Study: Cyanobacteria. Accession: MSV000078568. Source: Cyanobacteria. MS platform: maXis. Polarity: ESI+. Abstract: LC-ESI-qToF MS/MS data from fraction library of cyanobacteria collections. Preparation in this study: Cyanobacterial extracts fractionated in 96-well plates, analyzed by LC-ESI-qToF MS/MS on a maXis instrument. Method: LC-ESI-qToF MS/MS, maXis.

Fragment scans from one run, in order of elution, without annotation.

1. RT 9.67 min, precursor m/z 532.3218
m/z 133.088 i 255; m/z 183.209 i 228; m/z 226.956 i 452; m/z 230.937 i 219; m/z 294.943 i 210;
m/z 303.251 i 246; m/z 362.931 i 412; m/z 395.226 i 641; m/z 395.261 i 219; m/z 396.229 i 246;
m/z 398.898 i 215; m/z 432.115 i 206; m/z 463.515 i 237; m/z 469.796 i 291; m/z 481.257 i 219;
m/z 509.357 i 210; m/z 521.852 i 224; m/z 528.556 i 340; m/z 529.407 i 779; m/z 529.874 i 233;
m/z 530.375 i 417; m/z 530.526 i 999

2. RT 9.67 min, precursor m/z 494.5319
m/z 181.060 i 338; m/z 222.909 i 330; m/z 226.949 i 999; m/z 242.286 i 267; m/z 270.322 i 299;
m/z 289.927 i 283; m/z 315.877 i 385; m/z 357.136 i 212; m/z 382.316 i 275; m/z 429.332 i 425;
m/z 452.501 i 275; m/z 460.772 i 385; m/z 484.870 i 299; m/z 492.552 i 315

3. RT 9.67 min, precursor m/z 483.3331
m/z 231.170 i 151; m/z 266.942 i 139; m/z 297.828 i 163; m/z 301.912 i 147; m/z 337.193 i 171;
m/z 341.361 i 139; m/z 345.125 i 182; m/z 346.876 i 186; m/z 396.413 i 143; m/z 437.010 i 175;
m/z 452.433 i 175; m/z 467.370 i 175; m/z 480.551 i 999; m/z 481.260 i 115; m/z 481.299 i 222;
m/z 481.521 i 143; m/z 481.557 i 373; m/z 481.816 i 139

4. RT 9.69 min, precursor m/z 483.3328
m/z 161.060 i 165; m/z 211.084 i 154; m/z 225.110 i 158; m/z 239.236 i 154; m/z 243.065 i 184;
m/z 246.159 i 165; m/z 265.104 i 146; m/z 289.252 i 173; m/z 320.096 i 188; m/z 327.704 i 154;
m/z 338.282 i 143; m/z 371.149 i 143; m/z 407.276 i 139; m/z 434.310 i 184; m/z 439.347 i 139;
m/z 480.331 i 131; m/z 480.549 i 999; m/z 481.271 i 120; m/z 481.553 i 402; m/z 481.811 i 135

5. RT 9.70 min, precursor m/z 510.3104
m/z 158.956 i 101; m/z 194.092 i 153; m/z 219.122 i 103; m/z 255.024 i 127; m/z 256.262 i 111;
m/z 270.308 i 113; m/z 285.299 i 87; m/z 321.297 i 106; m/z 326.340 i 106; m/z 371.163 i 153;
m/z 372.169 i 87; m/z 381.304 i 103; m/z 393.241 i 92; m/z 398.226 i 99; m/z 441.317 i 106;
m/z 442.255 i 101; m/z 480.955 i 132; m/z 492.549 i 89; m/z 499.340 i 92; m/z 499.856 i 92;
m/z 508.544 i 999; m/z 508.578 i 995

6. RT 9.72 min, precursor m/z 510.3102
m/z 144.080 i 96; m/z 191.103 i 83; m/z 226.954 i 98; m/z 232.130 i 104; m/z 256.265 i 100;
m/z 298.194 i 115; m/z 329.239 i 85; m/z 330.244 i 85; m/z 354.822 i 87; m/z 373.209 i 85;
m/z 383.951 i 87; m/z 402.801 i 85; m/z 440.803 i 96; m/z 452.296 i 100; m/z 464.654 i 87;
m/z 490.784 i 85; m/z 492.564 i 91; m/z 500.349 i 85; m/z 506.986 i 85; m/z 508.419 i 93;
m/z 508.540 i 999; m/z 508.573 i 721

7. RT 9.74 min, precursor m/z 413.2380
m/z 125.131 i 163; m/z 187.010 i 195; m/z 200.952 i 200; m/z 204.998 i 214; m/z 217.199 i 242;
m/z 254.884 i 223; m/z 279.224 i 228; m/z 298.298 i 218; m/z 313.148 i 186; m/z 331.164 i 195;
m/z 347.153 i 172; m/z 367.805 i 218; m/z 371.164 i 832; m/z 375.281 i 223; m/z 380.329 i 191;
m/z 384.396 i 172; m/z 391.176 i 191; m/z 404.737 i 186; m/z 410.474 i 999; m/z 411.309 i 386;
m/z 411.477 i 186

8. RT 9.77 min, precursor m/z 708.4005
m/z 158.961 i 294; m/z 166.087 i 179; m/z 216.140 i 245; m/z 226.946 i 304; m/z 300.209 i 185;
m/z 343.980 i 179; m/z 356.914 i 155; m/z 413.266 i 559; m/z 414.268 i 559; m/z 461.238 i 179;
m/z 493.312 i 655; m/z 493.422 i 175; m/z 519.328 i 999; m/z 520.331 i 486; m/z 644.861 i 159;
m/z 657.476 i 159; m/z 700.502 i 198; m/z 704.502 i 172; m/z 704.928 i 175; m/z 705.505 i 195;
m/z 706.485 i 374; m/z 706.807 i 189

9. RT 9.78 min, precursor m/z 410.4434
m/z 121.102 i 705; m/z 123.120 i 602; m/z 137.139 i 544; m/z 177.172 i 661; m/z 184.168 i 691;
m/z 239.939 i 544; m/z 246.075 i 794; m/z 252.990 i 734; m/z 275.199 i 558; m/z 281.223 i 544;
m/z 291.301 i 720; m/z 303.154 i 999; m/z 324.316 i 749; m/z 344.146 i 544; m/z 347.885 i 852;
m/z 359.249 i 529; m/z 359.359 i 631; m/z 362.035 i 720; m/z 391.318 i 661; m/z 394.398 i 867;
m/z 408.434 i 573

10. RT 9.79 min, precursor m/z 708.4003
m/z 158.838 i 127; m/z 200.961 i 137; m/z 216.143 i 232; m/z 216.195 i 127; m/z 218.140 i 178;
m/z 226.953 i 200; m/z 413.266 i 553; m/z 414.272 i 148; m/z 424.902 i 121; m/z 424.988 i 123;
m/z 488.835 i 121; m/z 493.312 i 995; m/z 494.309 i 303; m/z 519.328 i 999; m/z 520.324 i 341;
m/z 521.333 i 178; m/z 648.444 i 127; m/z 704.492 i 159; m/z 705.469 i 175; m/z 706.192 i 155;
m/z 706.485 i 184; m/z 706.517 i 171

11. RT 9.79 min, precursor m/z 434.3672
m/z 184.889 i 532; m/z 221.050 i 645; m/z 227.953 i 709; m/z 252.874 i 806; m/z 263.248 i 596;
m/z 269.076 i 677; m/z 301.169 i 677; m/z 301.221 i 725; m/z 320.870 i 999; m/z 322.859 i 741;
m/z 351.838 i 790; m/z 352.286 i 709; m/z 354.171 i 822; m/z 394.233 i 790

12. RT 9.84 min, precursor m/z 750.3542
m/z 133.083 i 113; m/z 189.103 i 129; m/z 217.149 i 106; m/z 226.953 i 148; m/z 227.130 i 98;
m/z 281.279 i 100; m/z 344.910 i 102; m/z 362.920 i 98; m/z 367.271 i 94; m/z 392.744 i 115;
m/z 413.310 i 115; m/z 524.208 i 94; m/z 542.351 i 100; m/z 563.358 i 269; m/z 593.435 i 94;
m/z 595.749 i 100; m/z 692.501 i 108; m/z 709.380 i 999; m/z 710.383 i 463; m/z 711.376 i 569;
m/z 712.379 i 231; m/z 713.395 i 98
